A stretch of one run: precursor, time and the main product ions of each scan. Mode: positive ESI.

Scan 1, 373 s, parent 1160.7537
s (>40%): 1080.7463, 1098.7556 | m (10-40%): 1020.7142, 1081.7499, 1099.7618, 1142.7443, 1160.7474 | w (<10%): 120.0827, 122.0837, 173.0210, 237.9006, 275.0699, 335.0730, 398.4667, 420.6569, 426.3678, 484.7972, 522.2578, 546.3040, 652.3656, 720.6301, 773.6520, 1002.6924, 1055.7257, 1062.7322, 1063.7288, 1064.6986, 1079.7241, 1097.7373, 1115.7374, 1116.7456, 1124.7219, 1141.7271, 1143.7473, 1153.7921

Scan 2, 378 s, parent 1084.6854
s (>40%): 1022.6889, 1040.6998, 1066.6772, 1084.6875 | m (10-40%): 1004.6780, 1023.6935, 1041.7029, 1048.6675, 1067.6796 | w (<10%): 124.1265, 231.0829, 232.2855, 238.7273, 277.1039, 290.1060, 301.1959, 312.0499, 340.3925, 355.3106, 369.3271, 386.3535, 668.1765, 702.5407, 785.3326, 894.4667, 962.6667, 980.6821, 986.6687, 987.6668, 998.6909, 1005.6810, 1030.6555, 1031.6556, 1042.7137, 1049.6716

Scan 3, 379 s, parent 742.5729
s (>40%): 742.5731 | m (10-40%): 386.3530 | w (<10%): 121.1012, 330.3156, 355.3108, 369.3264, 387.3562, 460.3899, 526.4360, 544.4473, 724.5626, 725.5655

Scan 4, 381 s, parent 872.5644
s (>40%): 828.5735 | m (10-40%): 386.3529, 526.4366, 688.4897, 768.5519, 829.5765, 872.5629 | w (<10%): 355.3108, 369.3263, 387.3561, 412.3686, 527.4399, 552.4517, 556.4476, 610.4572, 628.4680, 670.4792, 689.4931, 732.4774, 750.5415, 769.5555, 786.5627, 810.5626, 811.5654, 854.5521

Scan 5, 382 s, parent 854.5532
s (>40%): 810.5628 | m (10-40%): 386.3529, 526.4365, 670.4789, 750.5414, 811.5659, 854.5519 | w (<10%): 355.3108, 369.3264, 387.3563, 412.3685, 527.4399, 552.4524, 556.4471, 592.4469, 610.4578, 611.4611, 652.4691, 671.4822, 714.4683, 751.5452, 754.5249, 768.5518, 792.5519

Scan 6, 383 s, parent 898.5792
s (>40%): 854.5889 | m (10-40%): 386.3530, 552.4522, 688.4897, 794.5677, 855.5919, 898.5786 | w (<10%): 355.3106, 369.3263, 387.3563, 412.3681, 416.3637, 553.4554, 578.4678, 582.4632, 610.4585, 628.4688, 670.4788, 689.4929, 732.4796, 795.5705, 798.5505, 812.5789, 836.5784, 837.5797, 880.5681

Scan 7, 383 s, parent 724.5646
s (>40%): 386.3531, 724.5628 | w (<10%): 121.1012, 330.3156, 355.3116, 369.3267, 387.3564, 526.4360, 554.4317, 556.4476, 570.4647, 582.4626, 668.5266, 706.5527

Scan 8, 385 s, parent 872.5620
s (>40%): 828.5734 | m (10-40%): 386.3529, 526.4366, 688.4895, 768.5519, 829.5764, 872.5628 | w (<10%): 189.0909, 355.3107, 369.3264, 387.3563, 412.3684, 527.4399, 552.4520, 556.4471, 610.4582, 628.4680, 629.4729, 670.4787, 689.4930, 732.4785, 750.5413, 754.5357, 769.5552, 772.5359, 786.5627, 810.5626, 811.5648, 854.5515

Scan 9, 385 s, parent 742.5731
s (>40%): 742.5731 | m (10-40%): 386.3530 | w (<10%): 121.1012, 330.3151, 355.3106, 369.3264, 387.3563, 460.3899, 526.4362, 544.4476, 724.5623, 725.5659

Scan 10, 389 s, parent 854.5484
s (>40%): 810.5629 | m (10-40%): 386.3530, 526.4364, 670.4794, 750.5417, 811.5665, 854.5525 | w (<10%): 113.0596, 121.1011, 123.0804, 266.2584, 369.3268, 387.3568, 412.3682, 456.9844, 527.4421, 552.4539, 556.4462, 577.5208, 592.4461, 610.4573, 611.4601, 614.4418, 652.4684, 653.4659, 671.4826, 714.4678, 751.5455, 768.5513, 792.5522, 810.4823

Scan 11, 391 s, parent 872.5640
s (>40%): 828.5737 | m (10-40%): 386.3531, 526.4366, 688.4903, 768.5538, 829.5768, 872.5635 | w (<10%): 111.0806, 113.0599, 123.0805, 330.3152, 355.3110, 369.3279, 387.3568, 412.3691, 437.1925, 438.1970, 445.2906, 527.4401, 556.4493, 628.4697, 670.4798, 689.4933, 769.5558, 786.5662, 809.7081, 810.5629, 811.5663, 854.5553, 855.5558

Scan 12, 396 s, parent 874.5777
s (>40%): 830.5881, 874.5828 | m (10-40%): 388.3691, 528.4525, 690.5048, 770.5680, 829.5772, 831.5925 | w (<10%): 101.0598, 113.0600, 119.0858, 120.0443, 123.0804, 145.8620, 197.8999, 288.0564, 371.3431, 386.3524, 387.3581, 425.0230, 522.3522, 526.4400, 527.4391, 529.4557, 558.4630, 583.3751, 630.4828, 672.4917, 689.4952, 691.5093, 756.9775, 769.5521, 812.5826, 813.5798, 856.5665

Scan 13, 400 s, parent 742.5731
s (>40%): 742.5732 | m (10-40%): 386.3531 | w (<10%): 121.1012, 330.3158, 355.3106, 369.3265, 387.3563, 460.3898, 526.4353, 544.4470, 724.5627, 725.5649

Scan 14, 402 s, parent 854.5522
s (>40%): 810.5627 | m (10-40%): 386.3531, 526.4367, 670.4791, 750.5416, 811.5660, 854.5522 | w (<10%): 330.3161, 355.3112, 369.3267, 387.3564, 412.3694, 416.3627, 527.4398, 552.4520, 556.4479, 592.4481, 610.4579, 611.4630, 652.4683, 653.4694, 671.4823, 714.4692, 751.5455, 768.5516, 769.5557, 792.5499, 793.5402

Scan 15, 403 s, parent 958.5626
s (>40%): 386.3531, 810.5628, 870.5842, 914.5739 | m (10-40%): 526.4368, 670.4794, 730.5005, 811.5663, 854.5526, 871.5872, 915.5762, 958.5634 | w (<10%): 121.1005, 266.2582, 355.3111, 369.3265, 387.3568, 412.3692, 509.4096, 527.4403, 552.4532, 556.4473, 610.4577, 652.4727, 671.4800, 712.4902, 731.5038, 750.5414, 751.5450, 768.5516, 774.4879, 810.4841, 828.5718, 852.5760, 855.5558, 872.5582

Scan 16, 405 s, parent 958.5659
s (>40%): 386.3532, 810.5624, 870.5840, 914.5728 | m (10-40%): 526.4370, 670.4786, 730.5010, 811.5652, 854.5533, 871.5865, 915.5765, 958.5646 | w (<10%): 113.0596, 121.1012, 123.0804, 189.0911, 211.8917, 299.2578, 300.2630, 301.8782, 355.3104, 369.3269, 412.3691, 502.1323, 527.4389, 556.4473, 671.4810, 712.4910, 731.5020, 750.5405, 774.4866, 792.5494, 828.5719, 852.5703, 855.5520, 939.4407

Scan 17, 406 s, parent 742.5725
s (>40%): 742.5735 | m (10-40%): 386.3532 | w (<10%): 121.1013, 299.2583, 355.3110, 369.3264, 387.3565, 460.3898, 526.4354, 544.4490, 724.5631, 725.5641

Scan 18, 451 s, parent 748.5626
s (>40%): 282.2541 | m (10-40%): 482.4107, 748.5625 | w (<10%): 113.0597, 123.0415, 123.0805, 137.0961, 226.2167, 283.2574, 464.4008, 483.4141, 712.5410, 730.5513, 731.5563

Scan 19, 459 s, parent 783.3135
s (>40%): 399.0515, 445.0569 | m (10-40%): 427.0463, 446.0595, 783.3137 | w (<10%): 111.0805, 113.0596, 123.0415, 123.0804, 127.0865, 145.0970, 171.0763, 338.0219, 339.0296, 339.2646, 355.0253, 400.0546, 401.0678, 417.0626, 428.0498, 440.0782, 486.0836, 638.2416, 714.5020, 765.3060

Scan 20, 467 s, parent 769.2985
s (>40%): 399.0513, 445.0569 | m (10-40%): 769.2978 | w (<10%): 100.0755, 101.0598, 109.0648, 109.1010, 113.0596, 121.1013, 123.0416, 123.0804, 125.0595, 127.0867, 137.0573, 145.0970, 153.0913, 171.0764, 171.1014, 179.0682, 193.0838, 197.0780, 209.0776, 276.9485, 295.1518, 325.2487, 358.0972, 400.0547, 401.0671, 404.1032, 427.0467, 428.0488, 430.0027, 440.0784, 446.0598, 446.6709, 647.4256

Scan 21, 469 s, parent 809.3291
s (>40%): 399.0513, 445.0567 | m (10-40%): 427.0462, 446.0599, 809.3284 | w (<10%): 101.0598, 109.1011, 111.0803, 123.0416, 123.0802, 125.0958, 127.0865, 141.0905, 145.0974, 157.0859, 209.2447, 221.1146, 230.0241, 249.1811, 285.0940, 355.0253, 357.0410, 365.2804, 384.0611, 400.0546, 401.0669, 417.0612, 428.0496, 445.0121, 487.0591, 664.2515

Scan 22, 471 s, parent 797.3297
s (>40%): 399.0515, 433.0568, 445.0569 | m (10-40%): 387.0511, 427.0464, 446.0598, 537.4875, 797.3290 | w (<10%): 100.0755, 107.0852, 109.1012, 111.0806, 113.0596, 123.0416, 123.0805, 127.0865, 145.0971, 157.8435, 181.0832, 279.2422, 339.0301, 353.2802, 355.3194, 384.0632, 388.0538, 400.0541, 401.0671, 413.0670, 415.0463, 417.0613, 428.0513, 434.0600, 440.0772, 459.0720, 652.2561, 778.3077

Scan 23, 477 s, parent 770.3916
s (>40%): 404.1036, 770.3919 | m (10-40%): 358.0980 | w (<10%): 100.0758, 145.0972, 171.0764, 359.1012, 367.2955, 376.1080, 386.0930, 405.1067, 593.3519, 742.3970

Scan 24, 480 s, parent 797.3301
s (>40%): 385.0357, 431.0413 | m (10-40%): 413.0305, 432.0439, 797.3297 | w (<10%): 100.0755, 127.0868, 145.0972, 339.0304, 367.2957, 386.0389, 387.0515, 399.0515, 403.0463, 414.0331, 426.0625, 445.0560, 472.0681, 537.4876, 652.2552, 779.3189

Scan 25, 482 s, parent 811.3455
s (>40%): 399.0515, 445.0569 | m (10-40%): 427.0464, 446.0598, 811.3454 | w (<10%): 100.0757, 127.0866, 145.0972, 339.0301, 355.0251, 367.2959, 400.0544, 401.0670, 417.0620, 428.0498, 440.0778, 551.5035, 666.2715, 793.3345

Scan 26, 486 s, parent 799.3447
s (>40%): 387.0515, 433.0570 | m (10-40%): 434.0599, 799.3453 | w (<10%): 100.0757, 127.0867, 129.1022, 145.0972, 171.0764, 341.0462, 351.3006, 367.2957, 388.0544, 415.0461, 416.0505

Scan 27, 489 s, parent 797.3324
s (>40%): 399.0515, 445.0569 | m (10-40%): 427.0463, 446.0599, 797.3279 | w (<10%): 100.0757, 111.1171, 123.0805, 145.0972, 171.0767, 353.0451, 353.2798, 358.0976, 371.0566, 400.0554, 401.0675, 404.1045, 405.1061, 428.0506, 440.0774, 537.4890, 652.2551, 676.3661

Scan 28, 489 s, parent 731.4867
s (>40%): 731.4923 | m (10-40%): 713.4817 | w (<10%): 101.0598, 107.0855, 111.0806, 123.0417, 123.0805, 137.0575, 137.0963, 197.7959, 209.0784, 429.7606, 591.5345, 607.1265, 634.0215, 699.4664, 714.4881

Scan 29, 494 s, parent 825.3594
s (>40%): 387.0513, 433.0569, 565.5196 | m (10-40%): 399.0517, 445.0569, 459.0727, 825.3600 | w (<10%): 100.0760, 109.1013, 123.0418, 123.0803, 123.1171, 127.0866, 138.0561, 145.0971, 179.0683, 197.0786, 197.1889, 223.0937, 229.0366, 229.1630, 236.8167, 258.0092, 351.8134, 358.7353, 388.0538, 393.3099, 413.0673, 415.0462, 424.0616, 427.0480, 433.0264, 434.0599, 446.0588

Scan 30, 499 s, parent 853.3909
s (>40%): 441.0985, 487.1042 | m (10-40%): 469.0933, 853.3926 | w (<10%): 100.0758, 123.0419, 123.0805, 127.0867, 145.0973, 197.0786, 255.2190, 339.0311, 355.0257, 367.2973, 385.0368, 432.2228, 441.0732, 442.1019, 443.1157, 445.0583, 446.0611, 470.0969, 482.1265, 485.1089, 488.1080, 566.5298, 593.5521, 708.3184, 835.3827

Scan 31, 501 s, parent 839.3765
s (>40%): 399.0515, 445.0570 | m (10-40%): 427.0463, 446.0598, 839.3765 | w (<10%): 127.0866, 145.0972, 339.0295, 355.0252, 395.3273, 400.0543, 401.0670, 417.0618, 428.0501, 433.0558, 440.0776, 486.0837, 694.3025, 821.3660

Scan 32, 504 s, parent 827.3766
s (>40%): 387.0515, 433.0571 | m (10-40%): 434.0599, 827.3766 | w (<10%): 100.0757, 127.0867, 145.0973, 341.0464, 388.0543, 395.3272, 415.0464, 682.3021

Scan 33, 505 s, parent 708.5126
s (>40%): 495.2663, 551.3288, 607.3918 | m (10-40%): 552.3315, 608.3958, 663.4542 | w (<10%): 107.0856, 109.0648, 109.1013, 113.0598, 115.0754, 123.0418, 123.0805, 123.1171, 125.0597, 125.0961, 135.0803, 137.0962, 149.0962, 163.0752, 165.1284, 167.1066, 169.0862, 181.0829, 195.0995, 209.0779, 231.1710, 271.1134, 383.1411, 439.2050, 495.2138, 496.2702, 543.8159, 566.5216, 567.5307, 664.4580

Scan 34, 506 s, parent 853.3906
s (>40%): 413.0671, 459.0727 | m (10-40%): 387.0516, 433.0569, 441.0618, 853.3924 | w (<10%): 100.0756, 101.0599, 127.0866, 140.8762, 145.0972, 152.9188, 328.0398, 340.0390, 356.0342, 385.0368, 395.3268, 399.0518, 413.0463, 413.0953, 414.0708, 415.0471, 415.0834, 431.0782, 434.0599, 445.0574, 454.0927, 457.0776, 459.1064, 460.0757, 487.1044, 500.0992, 593.5508, 708.3195, 709.3217, 814.1085

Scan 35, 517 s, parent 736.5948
s (>40%): 245.1860, 447.3580 | m (10-40%): 199.1807, 227.1756, 419.3640, 448.3622, 465.3664 | w (<10%): 113.0596, 126.8350, 132.1020, 160.1497, 169.8790, 200.1645, 246.1894, 313.1095, 314.2074, 334.2733, 358.2708, 364.3331, 420.3676, 427.2920, 464.3846, 517.1000, 532.4471, 548.2319, 578.4517, 579.0606, 632.2346, 673.5242

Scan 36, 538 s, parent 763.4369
s (>40%): 763.4388 | m (10-40%): 745.4293 | w (<10%): 199.8457, 272.7086, 278.1432, 412.8208, 746.4307

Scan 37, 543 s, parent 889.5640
s (>40%): 889.5648 | m (10-40%): 456.3163 | w (<10%): 104.1447, 111.9017, 121.0136, 401.2479, 455.3138, 549.1786, 572.0737, 649.8323, 829.3384

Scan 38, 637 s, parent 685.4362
s (>40%): 685.4356 | m (10-40%): 123.0416, 209.0783 | w (<10%): 101.0594, 108.8467, 111.9855, 137.0574, 195.0988, 198.9658, 218.0466, 223.0943, 244.1864, 313.8357, 491.0193, 534.2689, 546.9875, 629.3972

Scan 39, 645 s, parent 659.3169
s (>40%): 479.2512 | m (10-40%): 286.9904, 480.2547, 659.3148 | w (<10%): 123.0418, 137.0573, 209.0782, 226.9514, 287.9940, 328.0164

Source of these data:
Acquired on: Q Exactive
Run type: pooled QC
Method: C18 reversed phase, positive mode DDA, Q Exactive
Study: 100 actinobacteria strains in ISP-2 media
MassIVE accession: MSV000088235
